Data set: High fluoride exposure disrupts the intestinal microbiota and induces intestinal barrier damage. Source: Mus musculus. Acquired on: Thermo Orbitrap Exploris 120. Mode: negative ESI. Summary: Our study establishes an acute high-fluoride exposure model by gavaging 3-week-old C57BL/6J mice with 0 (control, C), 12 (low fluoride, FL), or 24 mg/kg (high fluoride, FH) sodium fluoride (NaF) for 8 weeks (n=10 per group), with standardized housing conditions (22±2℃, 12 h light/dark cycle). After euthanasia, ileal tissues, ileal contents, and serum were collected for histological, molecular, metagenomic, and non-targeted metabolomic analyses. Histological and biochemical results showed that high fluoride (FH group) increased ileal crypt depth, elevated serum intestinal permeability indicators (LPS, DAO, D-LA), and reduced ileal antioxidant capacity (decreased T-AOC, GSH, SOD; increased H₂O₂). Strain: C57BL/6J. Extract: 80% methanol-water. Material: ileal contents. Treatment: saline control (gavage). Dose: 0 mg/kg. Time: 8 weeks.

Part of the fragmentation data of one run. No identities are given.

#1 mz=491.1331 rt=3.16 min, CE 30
peaks = {151.0399: 9, 230.9964: 100, 433.2629: 5}

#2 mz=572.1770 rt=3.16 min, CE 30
peaks = {268.0508: 4, 269.0538: 3, 313.0485: 100, 314.0516: 6}

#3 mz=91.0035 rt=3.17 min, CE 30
peaks = {44.9981: 100}

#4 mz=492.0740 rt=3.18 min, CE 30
peaks = {112.9372: 38, 128.0360: 8, 151.0398: 9, 167.0471: 8, 186.0559: 33, 203.0814: 14, 212.0395: 11, 230.9963: 100, 232.0000: 26, 302.1136: 56, 304.1294: 56, 332.1230: 31, 348.1181: 31, 360.1201: 9, 378.1305: 85, 378.1874: 11, 382.1064: 11, 410.1002: 47, 412.1165: 78, 433.2619: 27, 434.2635: 13, 492.0755: 85}

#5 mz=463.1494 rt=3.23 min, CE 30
peaks = {80.9653: 5, 128.0357: 8, 143.0459: 27, 148.0431: 16, 160.0074: 11, 170.0461: 5, 177.0337: 5, 188.0561: 5, 210.0881: 5, 227.0673: 7, 239.0677: 9, 252.0988: 7, 259.0764: 3, 265.8879: 3, 293.7039: 4, 296.0883: 53, 314.0989: 44, 330.0765: 8, 348.0856: 100, 357.3079: 3}

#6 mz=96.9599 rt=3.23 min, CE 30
peaks = {78.9591: 5, 96.9600: 100}

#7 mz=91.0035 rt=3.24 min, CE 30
peaks = {44.9981: 100}

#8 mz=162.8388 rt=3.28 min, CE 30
peaks = {42.0196: 3, 59.0136: 7, 65.8935: 3, 70.9914: 3, 88.9187: 3, 91.0551: 10, 96.9858: 3, 114.8640: 3, 119.0502: 6, 162.8387: 100}

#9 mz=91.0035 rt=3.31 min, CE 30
peaks = {44.9981: 100}

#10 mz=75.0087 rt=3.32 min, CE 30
peaks = {72.9931: 2, 75.0086: 100}

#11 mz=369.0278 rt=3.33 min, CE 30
peaks = {80.9651: 3, 96.9595: 2, 155.8495: 2, 162.8389: 9, 230.9966: 20, 232.8901: 2, 245.0817: 4, 289.0711: 22, 304.1221: 2, 305.0331: 2, 305.1261: 3, 328.9372: 2, 369.0276: 100}

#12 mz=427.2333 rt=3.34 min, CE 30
peaks = {80.9650: 96, 206.0449: 79, 220.0641: 87, 257.1279: 100, 275.7536: 39, 303.1230: 100}

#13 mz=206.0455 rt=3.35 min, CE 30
peaks = {161.0448: 5, 162.0557: 20, 163.0590: 100, 189.0383: 9}

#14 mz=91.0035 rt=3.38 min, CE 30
peaks = {44.9981: 100}

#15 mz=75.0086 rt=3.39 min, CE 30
peaks = {72.9930: 1, 75.0086: 100}

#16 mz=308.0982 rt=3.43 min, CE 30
peaks = {59.0137: 4, 71.0137: 7, 75.0086: 49, 79.9571: 10, 80.9649: 15, 85.0292: 18, 87.0083: 10, 90.9855: 5, 113.0243: 27, 129.0181: 3, 132.0651: 2, 141.0567: 2, 157.0136: 5, 175.0243: 5, 192.0257: 3, 209.1177: 7, 227.1285: 6, 243.0863: 6, 261.0972: 19, 290.0872: 3, 308.0969: 100}

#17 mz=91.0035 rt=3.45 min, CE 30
peaks = {44.9981: 100}

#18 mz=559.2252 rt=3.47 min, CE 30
peaks = {80.9649: 2, 128.0351: 100, 170.0456: 3, 188.0561: 2, 239.0667: 26, 241.1192: 26, 281.0760: 4, 299.0892: 2, 308.1595: 4, 352.1508: 13, 370.1600: 12, 499.2031: 2, 541.2131: 8, 559.2241: 31}

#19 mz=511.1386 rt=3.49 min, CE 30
peaks = {79.9573: 16, 80.9653: 3, 96.9603: 3, 124.0771: 4, 152.9957: 2, 212.0023: 2, 216.1032: 8, 218.1183: 100, 219.1220: 4, 260.0938: 2, 262.1079: 38, 263.1144: 6, 341.1864: 5, 385.1757: 6, 387.1916: 41, 388.1931: 2, 511.1353: 8}

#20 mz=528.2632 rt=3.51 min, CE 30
peaks = {79.9575: 1, 80.9649: 1, 212.0016: 1, 291.2670: 1, 345.8008: 1, 431.4088: 1, 528.2625: 100}

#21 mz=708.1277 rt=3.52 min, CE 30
peaks = {80.9650: 4, 212.0018: 100, 213.0048: 2, 348.0861: 2}

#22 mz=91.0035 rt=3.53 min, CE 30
peaks = {44.9981: 100}

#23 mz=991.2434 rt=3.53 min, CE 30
peaks = {143.0459: 4, 160.0071: 3, 239.0671: 2, 296.0881: 13, 314.0985: 14, 330.0760: 6, 348.0858: 100, 349.0891: 2}

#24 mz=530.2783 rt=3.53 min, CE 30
peaks = {58.9208: 4, 128.0349: 1, 212.0015: 1, 228.0323: 1, 241.1189: 1, 530.2761: 100}

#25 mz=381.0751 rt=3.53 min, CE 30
peaks = {79.9572: 26, 80.9651: 19, 120.0116: 3, 130.0511: 3, 212.1076: 4, 213.1111: 5, 241.0909: 4, 255.1136: 34, 256.1165: 100, 302.1228: 3, 303.0860: 4}

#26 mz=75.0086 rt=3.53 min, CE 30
peaks = {72.9930: 2, 75.0086: 100}

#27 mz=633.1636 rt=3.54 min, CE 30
peaks = {80.9650: 100, 165.0555: 26, 177.0554: 76, 195.0660: 28, 322.0846: 4, 325.1073: 39, 337.1077: 55, 343.1195: 4, 362.4130: 3, 473.1577: 19, 503.1697: 27, 521.1794: 14, 551.1943: 17, 633.1608: 15}

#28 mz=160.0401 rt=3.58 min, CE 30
peaks = {59.0138: 1, 73.0295: 1, 120.9052: 1, 131.0357: 1, 141.8676: 1, 160.0400: 100}

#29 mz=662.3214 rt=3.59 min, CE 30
peaks = {78.9590: 1, 79.9571: 1, 80.9651: 18, 128.0359: 1, 152.9961: 1, 165.0555: 6, 171.0061: 1, 195.0658: 7, 212.0036: 1, 336.0998: 1, 352.0921: 1, 354.1111: 2, 355.1184: 7, 367.1179: 10, 503.1703: 6, 515.1660: 1, 533.1809: 8, 551.1911: 5, 581.2013: 6, 613.9166: 1, 662.3201: 100}

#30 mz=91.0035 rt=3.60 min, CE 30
peaks = {44.9981: 100}

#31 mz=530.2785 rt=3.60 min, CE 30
peaks = {58.9167: 1, 58.9208: 4, 530.2770: 100}

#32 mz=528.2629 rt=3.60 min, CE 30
peaks = {285.0762: 3, 528.2625: 100}

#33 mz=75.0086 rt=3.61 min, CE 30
peaks = {72.9930: 1, 75.0086: 100}

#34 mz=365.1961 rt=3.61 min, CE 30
peaks = {79.9571: 32, 80.9651: 59, 149.1646: 16, 177.0222: 17, 201.1274: 14, 259.0617: 22, 284.1577: 22, 286.1266: 100, 287.0550: 78, 287.1402: 42, 346.1746: 37, 348.1881: 51, 365.1985: 78}

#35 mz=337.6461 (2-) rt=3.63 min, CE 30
peaks = {75.0086: 16, 79.9573: 4, 80.9650: 7, 85.0292: 12, 113.0244: 7, 114.0559: 4, 187.8304: 2, 223.1076: 5, 239.0692: 2, 241.9743: 2, 249.6291: 2, 257.0821: 4, 257.9732: 4, 293.1424: 6, 294.1834: 3, 301.9644: 5, 337.6460: 100, 500.2676: 44, 501.2683: 8, 528.2641: 4, 600.2850: 15, 601.2889: 4}

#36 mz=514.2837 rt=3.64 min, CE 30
peaks = {514.0804: 1, 514.2820: 100, 514.4432: 1, 514.4841: 1}

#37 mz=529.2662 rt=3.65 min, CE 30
peaks = {58.9209: 9, 80.9649: 1, 225.0767: 1, 285.0772: 2, 483.3320: 1, 529.2657: 100}

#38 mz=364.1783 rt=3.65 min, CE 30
peaks = {80.9651: 1, 164.0712: 1, 186.1245: 1, 285.1238: 2, 364.1783: 100}

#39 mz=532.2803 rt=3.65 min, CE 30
peaks = {59.0324: 1, 532.2795: 100}

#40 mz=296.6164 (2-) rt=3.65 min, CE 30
peaks = {79.9574: 4, 80.9651: 6, 81.1333: 1, 96.9599: 8, 112.9370: 2, 113.0822: 1, 125.8728: 2, 127.8699: 2, 143.9012: 6, 146.0943: 1, 179.0712: 4, 268.6797: 1, 296.6161: 100, 414.9271: 1, 495.2643: 1, 496.2714: 4, 497.2717: 1, 511.2543: 2, 512.2567: 2}

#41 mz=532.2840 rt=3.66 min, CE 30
peaks = {59.0324: 1, 532.2791: 100}

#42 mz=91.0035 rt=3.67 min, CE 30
peaks = {44.9981: 100}

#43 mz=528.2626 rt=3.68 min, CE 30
peaks = {528.0527: 1, 528.0941: 1, 528.2617: 100, 528.4282: 1, 528.4712: 1}

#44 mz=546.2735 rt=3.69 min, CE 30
peaks = {80.9653: 1, 124.0073: 1, 152.9958: 1, 154.0618: 2, 185.2369: 1, 191.1075: 1, 220.0252: 1, 247.8377: 1, 302.1104: 1, 341.1160: 1, 420.2003: 1, 546.2726: 100}

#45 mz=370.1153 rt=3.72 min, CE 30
peaks = {79.9573: 9, 80.9654: 2, 245.0023: 2, 245.0358: 72, 246.0388: 81, 247.0327: 4, 290.1115: 13, 334.1137: 2, 370.1152: 100}

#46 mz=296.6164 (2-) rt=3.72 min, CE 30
peaks = {74.0247: 2, 79.9572: 3, 80.9650: 2, 96.9599: 4, 112.9370: 2, 116.0351: 3, 143.9012: 13, 296.6160: 100, 495.2635: 1, 496.2724: 3, 497.2819: 1, 511.2571: 1, 512.2601: 1}

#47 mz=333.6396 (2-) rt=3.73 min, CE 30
peaks = {78.9589: 4, 79.9570: 5, 80.9651: 16, 87.0446: 1, 152.9955: 2, 160.8415: 2, 171.0059: 3, 180.0662: 3, 187.0067: 3, 199.9690: 3, 207.1378: 2, 247.1359: 4, 269.1757: 3, 289.1141: 1, 296.6214: 10, 297.9458: 7, 300.1278: 2, 315.1806: 2, 333.6393: 100, 496.2691: 3, 514.2833: 6, 515.2917: 2}

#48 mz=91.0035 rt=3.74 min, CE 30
peaks = {44.9981: 100}

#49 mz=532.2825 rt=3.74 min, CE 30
peaks = {59.0325: 1, 187.0065: 1, 532.2793: 100}

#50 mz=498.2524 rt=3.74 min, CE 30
peaks = {61.9883: 1, 80.9650: 1, 187.0066: 1, 245.0129: 1, 416.2085: 2, 434.1856: 1, 498.2510: 100}

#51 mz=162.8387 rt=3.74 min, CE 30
peaks = {44.9981: 1, 59.0137: 1, 79.9571: 1, 85.0288: 1, 91.0552: 32, 119.0501: 19, 162.8388: 100}

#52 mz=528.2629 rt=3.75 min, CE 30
peaks = {527.2843: 1, 528.0533: 1, 528.0942: 1, 528.2618: 100, 528.4722: 1}

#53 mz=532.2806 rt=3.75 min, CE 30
peaks = {59.0324: 1, 532.2785: 100}

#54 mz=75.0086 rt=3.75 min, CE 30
peaks = {72.9931: 1, 75.0086: 100}

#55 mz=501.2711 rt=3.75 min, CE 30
peaks = {80.9654: 1, 96.9605: 1, 187.0073: 1, 419.2469: 1, 501.2744: 100}

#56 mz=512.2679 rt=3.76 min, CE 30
peaks = {56.9197: 4, 287.0912: 1, 512.2670: 100}

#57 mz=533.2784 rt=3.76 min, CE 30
peaks = {187.0061: 1, 533.2807: 100}

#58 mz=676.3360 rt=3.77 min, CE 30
peaks = {676.0294: 1, 676.0916: 1, 676.3337: 100, 676.5706: 1, 676.6386: 1}

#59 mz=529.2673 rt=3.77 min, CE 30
peaks = {58.9166: 5, 58.9208: 41, 80.9652: 1, 483.3336: 2, 529.2651: 100}

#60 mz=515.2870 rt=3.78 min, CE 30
peaks = {122.9755: 2, 515.2856: 100}
